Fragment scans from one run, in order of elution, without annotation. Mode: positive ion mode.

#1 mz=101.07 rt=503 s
peak_mz: [101.0348, 101.0713, 101.0792, 101.1076]
I: [36, 100, 13, 26]

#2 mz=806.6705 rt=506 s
peak_mz: [109.1014, 133.0857, 175.1484, 245.2259, 307.2625, 323.2566, 324.2610, 325.2736, 439.7416, 626.5111]
I: [7, 28, 5, 16, 100, 8, 5, 6, 4, 17]

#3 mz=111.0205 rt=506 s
peak_mz: [106.0151]
I: [100]

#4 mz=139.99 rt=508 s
peak_mz: [111.0917, 116.9720, 122.0714, 123.0551, 123.0921, 139.9878]
I: [1, 100, 34, 4, 6, 3]

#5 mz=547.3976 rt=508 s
peak_mz: [101.0713, 135.1170, 235.1302, 243.1597, 265.1395, 297.2059, 409.3289, 431.3120, 437.3611, 459.3442]
I: [4, 5, 100, 19, 10, 3, 5, 4, 22, 9]

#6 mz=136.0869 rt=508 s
peak_mz: [107.0608, 109.0109, 109.0763, 119.0609, 136.0867]
I: [2, 3, 28, 5, 100]

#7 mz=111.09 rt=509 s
peak_mz: [102.9569, 111.0919]
I: [1, 100]

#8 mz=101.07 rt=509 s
peak_mz: [101.0349, 101.0713, 101.0792, 101.1076]
I: [39, 100, 14, 26]

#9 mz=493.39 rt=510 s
peak_mz: [107.0860, 121.8430, 234.2189, 261.9507, 269.1359, 314.1855, 369.3338, 381.2604, 493.3853]
I: [1, 2, 1, 1, 17, 1, 1, 90, 100]

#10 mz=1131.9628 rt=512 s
peak_mz: [319.2246, 320.2266, 321.2386, 575.4620, 576.4659, 577.4788, 578.4797, 640.9705, 738.6201, 873.5731]
I: [10, 5, 9, 14, 24, 100, 2, 1, 1, 1]

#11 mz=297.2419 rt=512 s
peak_mz: [107.0857, 109.1014, 121.1012, 135.1165, 153.1271, 169.1585, 183.1378, 251.2364, 261.2208, 279.2312]
I: [11, 18, 18, 21, 28, 18, 100, 22, 10, 12]

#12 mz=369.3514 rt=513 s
peak_mz: [109.1012, 121.1013, 123.1172, 135.1168, 147.1166, 149.1326, 161.1322, 175.1478, 189.1636, 369.3513]
I: [57, 25, 33, 62, 100, 29, 78, 34, 26, 90]

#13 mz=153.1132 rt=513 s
peak_mz: [107.0856, 109.0763, 109.1011, 110.0716, 111.0797, 111.0919, 112.0871, 135.1171, 136.0869, 153.1133]
I: [4, 3, 4, 28, 14, 24, 98, 4, 30, 100]

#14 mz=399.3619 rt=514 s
peak_mz: [109.0650, 109.1017, 123.0809, 135.1170, 149.1323, 163.1482, 177.1277, 303.3033, 381.3525, 399.3610]
I: [40, 32, 22, 24, 23, 23, 45, 36, 33, 100]

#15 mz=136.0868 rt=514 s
peak_mz: [107.0609, 109.0110, 109.0763, 112.8679, 119.0606, 121.1012, 136.0868]
I: [2, 2, 28, 1, 7, 1, 100]

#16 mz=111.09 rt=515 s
peak_mz: [110.0714, 111.0441, 111.0555, 111.0675, 111.0918]
I: [4, 1, 1, 3, 100]

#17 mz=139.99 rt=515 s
peak_mz: [111.0919, 113.1075, 116.9720, 122.0714, 123.0557, 123.0917, 139.9876]
I: [4, 1, 100, 42, 4, 9, 3]

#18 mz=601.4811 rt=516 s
peak_mz: [133.1001, 159.1158, 173.1321, 201.1624, 228.9995, 317.1696, 319.2238, 395.3662, 413.3722, 601.4728]
I: [2, 6, 2, 1, 2, 4, 94, 11, 4, 100]

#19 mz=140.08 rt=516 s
peak_mz: [111.0919, 116.9720, 122.0713, 123.0554, 123.0917, 140.0817]
I: [3, 100, 40, 3, 14, 58]

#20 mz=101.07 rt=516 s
peak_mz: [101.0349, 101.0713, 101.0792, 101.1076]
I: [56, 100, 13, 52]

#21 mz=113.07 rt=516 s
peak_mz: [113.0600, 113.0713, 113.0836, 113.0905, 113.1075]
I: [11, 60, 17, 87, 100]

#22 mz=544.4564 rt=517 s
peak_mz: [109.1013, 127.1117, 155.1428, 183.1741, 211.2053, 299.2211, 327.2525, 355.2838, 383.3150, 411.3462]
I: [45, 58, 51, 26, 16, 79, 84, 69, 63, 100]

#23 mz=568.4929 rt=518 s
peak_mz: [101.0601, 113.0599, 129.0546, 133.1012, 147.1168, 157.1006, 165.1272, 175.1115, 193.1221, 211.1324]
I: [46, 48, 28, 67, 28, 24, 21, 96, 100, 61]

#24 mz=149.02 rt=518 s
peak_mz: [105.0337, 107.0607, 108.0560, 108.0681, 121.0284, 121.1012, 122.0713, 131.0490, 140.0819, 149.0232]
I: [52, 9, 9, 7, 16, 4, 42, 4, 9, 100]

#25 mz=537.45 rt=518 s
peak_mz: [281.2943, 282.2786, 299.0611, 299.3046, 300.0614, 537.4479]
I: [12, 48, 1, 6, 1, 100]

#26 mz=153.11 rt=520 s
peak_mz: [107.0860, 109.0764, 110.0716, 111.0798, 111.0919, 112.0872, 117.9595, 135.1168, 136.0869, 153.1134]
I: [4, 4, 21, 9, 23, 100, 5, 4, 33, 79]

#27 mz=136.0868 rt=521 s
peak_mz: [107.0606, 109.0108, 109.0763, 119.0604, 121.0643, 136.0868]
I: [2, 2, 27, 5, 2, 100]

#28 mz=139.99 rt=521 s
peak_mz: [111.0920, 112.0874, 116.9721, 122.0714, 123.0554, 123.0915, 126.9676, 139.9876]
I: [4, 2, 100, 40, 4, 14, 1, 4]

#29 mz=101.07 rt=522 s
peak_mz: [101.0349, 101.0713, 101.0792, 101.1076]
I: [66, 100, 13, 57]

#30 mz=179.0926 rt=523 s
peak_mz: [110.0716, 111.0917, 120.0555, 121.0763, 136.0869, 137.0820, 138.1025, 161.0821, 162.1021, 179.0927]
I: [3, 3, 4, 3, 4, 100, 7, 3, 7, 21]

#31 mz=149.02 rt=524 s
peak_mz: [105.0338, 107.0608, 108.0560, 108.0682, 109.0637, 121.0285, 122.0714, 131.0492, 140.0818, 149.0232]
I: [56, 8, 7, 6, 3, 17, 43, 3, 16, 100]

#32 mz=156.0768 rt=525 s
peak_mz: [110.0715, 110.1051, 114.0666, 139.0736, 156.0805]
I: [100, 3, 29, 35, 12]

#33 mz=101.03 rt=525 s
peak_mz: [101.0349, 101.0713, 101.0792, 101.1077]
I: [73, 100, 15, 49]

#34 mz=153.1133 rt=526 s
peak_mz: [107.0859, 109.1014, 110.0716, 111.0666, 111.0799, 111.0919, 112.0871, 117.9596, 136.0868, 153.1134]
I: [3, 3, 17, 3, 7, 19, 100, 3, 32, 65]

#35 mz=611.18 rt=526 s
peak_mz: [167.0555, 239.0943, 283.2627, 285.0089, 286.0093, 299.0623, 300.0611, 355.0699, 356.0695, 419.9942]
I: [16, 29, 100, 41, 33, 26, 27, 39, 48, 15]

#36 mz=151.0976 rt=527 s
peak_mz: [107.0859, 109.0646, 109.0762, 109.1013, 110.0715, 111.0793, 124.0869, 133.1012, 134.0710, 151.0976]
I: [7, 4, 9, 2, 49, 71, 13, 2, 9, 100]

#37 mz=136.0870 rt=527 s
peak_mz: [107.0607, 108.0563, 109.0762, 109.9114, 113.9924, 119.0604, 121.0644, 121.1016, 136.0868]
I: [1, 1, 33, 1, 1, 5, 1, 2, 100]

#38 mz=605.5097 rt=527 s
peak_mz: [255.2314, 256.2345, 291.9779, 320.2288, 321.2394, 356.8597, 605.5114]
I: [57, 49, 1, 1, 17, 1, 100]

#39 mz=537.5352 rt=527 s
peak_mz: [281.2945, 282.2787, 299.3050]
I: [24, 100, 14]

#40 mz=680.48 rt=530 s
peak_mz: [327.0769, 383.1402, 439.2026, 495.2650, 551.3276, 607.3902, 663.4533]
I: [1, 3, 17, 100, 46, 10, 1]

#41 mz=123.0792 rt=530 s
peak_mz: [121.0938, 123.0798]
I: [5, 100]

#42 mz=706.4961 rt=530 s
peak_mz: [254.2835, 269.2472, 282.3146, 283.2625, 383.1401, 439.2024, 495.2649, 510.5583, 551.3278, 607.3895]
I: [2, 3, 2, 10, 3, 20, 100, 3, 49, 11]

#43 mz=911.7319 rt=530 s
peak_mz: [247.1307, 283.2634, 284.2645, 335.2188, 541.3824, 599.5011, 655.4912, 773.6549, 781.5902, 823.6407]
I: [19, 8, 8, 32, 24, 7, 7, 6, 8, 100]

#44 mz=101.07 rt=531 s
peak_mz: [101.0349, 101.0712, 101.0792, 101.1077]
I: [71, 100, 19, 56]

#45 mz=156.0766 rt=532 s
peak_mz: [110.0715, 110.1052, 112.0875, 113.0711, 114.0665, 114.1032, 114.9589, 139.0741, 139.1226, 156.0788]
I: [100, 2, 3, 3, 19, 3, 4, 30, 3, 13]

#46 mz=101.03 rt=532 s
peak_mz: [101.0349, 101.0714, 101.0792, 101.1077]
I: [71, 100, 14, 45]

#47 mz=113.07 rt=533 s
peak_mz: [113.0597, 113.0712, 113.0836, 113.0904, 113.1075]
I: [11, 51, 12, 73, 100]

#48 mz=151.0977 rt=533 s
peak_mz: [105.0703, 107.0857, 109.0648, 109.0762, 109.1012, 110.0715, 111.0793, 124.0870, 134.0712, 151.0976]
I: [2, 7, 2, 7, 3, 51, 66, 16, 10, 100]

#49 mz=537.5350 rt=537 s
peak_mz: [281.2947, 282.2787, 299.3051]
I: [23, 100, 13]

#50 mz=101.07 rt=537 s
peak_mz: [101.0349, 101.0714, 101.0793, 101.1077]
I: [75, 100, 17, 50]

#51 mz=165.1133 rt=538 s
peak_mz: [107.0607, 111.0917, 122.0714, 123.0667, 123.0916, 124.0870, 125.0948, 138.1025, 148.0867, 165.1134]
I: [13, 14, 19, 11, 10, 69, 12, 8, 38, 100]

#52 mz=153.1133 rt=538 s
peak_mz: [107.0860, 109.1011, 110.0714, 111.0799, 111.0918, 112.0359, 112.0871, 135.1169, 136.0869, 153.1133]
I: [3, 3, 13, 6, 19, 3, 100, 3, 31, 59]

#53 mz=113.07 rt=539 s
peak_mz: [113.0601, 113.0712, 113.0835, 113.0904, 113.1074]
I: [13, 47, 13, 71, 100]

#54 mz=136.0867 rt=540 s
peak_mz: [107.0600, 108.0561, 108.0892, 109.0112, 109.0763, 119.0604, 121.0643, 121.1015, 136.0868]
I: [1, 1, 1, 1, 33, 5, 2, 2, 100]

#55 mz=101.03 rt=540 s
peak_mz: [101.0349, 101.0713, 101.0792, 101.1076]
I: [80, 100, 13, 39]

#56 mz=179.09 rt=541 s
peak_mz: [110.0714, 111.0920, 120.0557, 121.0759, 136.0869, 137.0820, 138.1025, 161.0820, 162.1020, 179.0925]
I: [4, 1, 4, 2, 3, 100, 7, 3, 5, 21]

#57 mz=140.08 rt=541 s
peak_mz: [100.0633, 111.0918, 112.0871, 116.9721, 122.0714, 123.0552, 123.0918, 126.9674, 140.0817]
I: [1, 4, 1, 100, 39, 8, 15, 2, 69]

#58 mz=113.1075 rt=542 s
peak_mz: [113.0601, 113.0712, 113.0837, 113.0905, 113.1075]
I: [8, 54, 12, 87, 100]

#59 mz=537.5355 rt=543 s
peak_mz: [281.2946, 282.2786, 299.0598, 299.3052]
I: [21, 100, 2, 14]

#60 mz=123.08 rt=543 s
peak_mz: [101.0433, 123.0792]
I: [2, 100]

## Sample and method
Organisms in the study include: Homo sapiens, Felis catus
Acquired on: qExactive
Run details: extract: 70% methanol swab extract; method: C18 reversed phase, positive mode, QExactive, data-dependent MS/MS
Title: Fermentation Festival Samples GNPS
